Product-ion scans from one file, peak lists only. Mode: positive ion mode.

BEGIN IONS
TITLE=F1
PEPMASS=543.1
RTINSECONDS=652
458.5 100
374.5 7
290.7 14
END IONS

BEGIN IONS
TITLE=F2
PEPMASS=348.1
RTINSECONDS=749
136.0 100
119.0 6
END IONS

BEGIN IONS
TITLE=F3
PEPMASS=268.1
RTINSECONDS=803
135.9 100
END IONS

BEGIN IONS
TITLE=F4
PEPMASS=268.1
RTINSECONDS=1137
135.9 100
END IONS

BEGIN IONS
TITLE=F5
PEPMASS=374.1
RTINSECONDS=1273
198.0 100
180.0 15
123.9 16
END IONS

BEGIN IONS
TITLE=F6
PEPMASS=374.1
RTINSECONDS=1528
198.0 100
180.0 7
123.9 10
END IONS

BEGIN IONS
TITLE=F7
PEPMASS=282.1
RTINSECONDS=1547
150.0 100
END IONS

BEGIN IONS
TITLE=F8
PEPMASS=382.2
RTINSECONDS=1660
220.1 100
202.0 3
END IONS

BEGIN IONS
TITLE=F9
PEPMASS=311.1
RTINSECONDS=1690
294.2 6
182.0 100
164.9 19
136.0 8
END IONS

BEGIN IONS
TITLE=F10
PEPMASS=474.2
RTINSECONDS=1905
456.1 15
345.1 17
327.1 100
END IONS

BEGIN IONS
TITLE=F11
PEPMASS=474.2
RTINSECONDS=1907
456.2 17
345.2 18
327.1 100
END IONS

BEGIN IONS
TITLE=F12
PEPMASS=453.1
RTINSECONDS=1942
435.3 10
307.2 100
301.1 4
291.1 21
289.2 9
273.2 6
261.2 10
175.0 33
END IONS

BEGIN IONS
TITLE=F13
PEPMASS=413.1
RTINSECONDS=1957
281.1 100
268.1 4
END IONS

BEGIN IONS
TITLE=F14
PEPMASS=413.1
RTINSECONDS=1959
281.1 100
END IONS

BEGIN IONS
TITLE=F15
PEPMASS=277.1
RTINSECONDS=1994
259.1 14
231.1 100
185.1 3
END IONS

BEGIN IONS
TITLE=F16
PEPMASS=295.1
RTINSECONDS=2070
278.1 6
277.3 3
166.0 100
120.0 21
END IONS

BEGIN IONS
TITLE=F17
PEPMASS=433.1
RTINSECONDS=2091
415.3 9
307.1 5
288.9 9
271.1 13
235.2 6
162.9 7
144.9 5
126.9 100
END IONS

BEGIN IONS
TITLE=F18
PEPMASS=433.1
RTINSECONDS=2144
415.2 4
306.9 5
289.1 7
271.1 4
235.1 3
234.1 4
162.9 5
145.0 4
126.9 100
END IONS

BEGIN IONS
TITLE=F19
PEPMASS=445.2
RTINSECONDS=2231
403.3 100
END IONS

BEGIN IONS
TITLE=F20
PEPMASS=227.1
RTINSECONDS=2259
209.0 100
191.0 38
167.0 4
85.0 10
END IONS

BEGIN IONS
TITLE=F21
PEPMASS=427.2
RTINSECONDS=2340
409.1 100
391.1 37
373.2 62
325.1 74
289.0 47
271.1 32
247.1 30
229.0 25
186.9 42
126.9 50
END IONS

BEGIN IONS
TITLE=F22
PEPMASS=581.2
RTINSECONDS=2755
443.1 100
442.1 42
377.3 7
376.2 4
239.0 10
238.0 10
221.0 8
220.0 13
END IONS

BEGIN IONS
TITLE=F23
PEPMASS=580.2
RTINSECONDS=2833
442.1 100
424.1 4
376.2 9
220.0 4
END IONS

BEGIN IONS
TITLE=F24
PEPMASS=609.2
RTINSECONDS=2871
591.1 44
573.1 39
555.1 14
471.1 6
447.2 10
429.2 9
411.3 10
369.1 7
345.1 46
303.1 100
END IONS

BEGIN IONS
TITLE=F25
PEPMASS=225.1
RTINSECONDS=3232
207.0 100
END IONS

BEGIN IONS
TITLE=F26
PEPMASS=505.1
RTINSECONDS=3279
301.1 100
END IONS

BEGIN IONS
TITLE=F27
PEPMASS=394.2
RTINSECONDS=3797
376.2 30
358.2 20
348.2 8
346.3 4
334.3 38
332.3 3
330.2 12
316.2 100
304.2 29
292.3 4
END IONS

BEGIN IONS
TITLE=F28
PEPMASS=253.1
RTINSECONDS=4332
253.1 100
238.1 7
235.2 23
225.2 9
217.3 7
151.0 47
131.0 13
130.0 9
124.0 41
122.9 70
END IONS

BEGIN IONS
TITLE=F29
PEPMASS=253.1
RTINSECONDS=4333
253.1 100
238.1 6
235.2 11
225.2 6
151.0 54
131.0 4
130.1 5
129.0 6
124.0 20
123.0 27
END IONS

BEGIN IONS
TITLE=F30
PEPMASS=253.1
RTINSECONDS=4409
253.1 100
238.0 7
235.1 3
225.1 2
211.0 2
183.1 2
166.8 2
151.8 4
150.9 48
129.0 6
END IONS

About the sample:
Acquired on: LTQ-FT
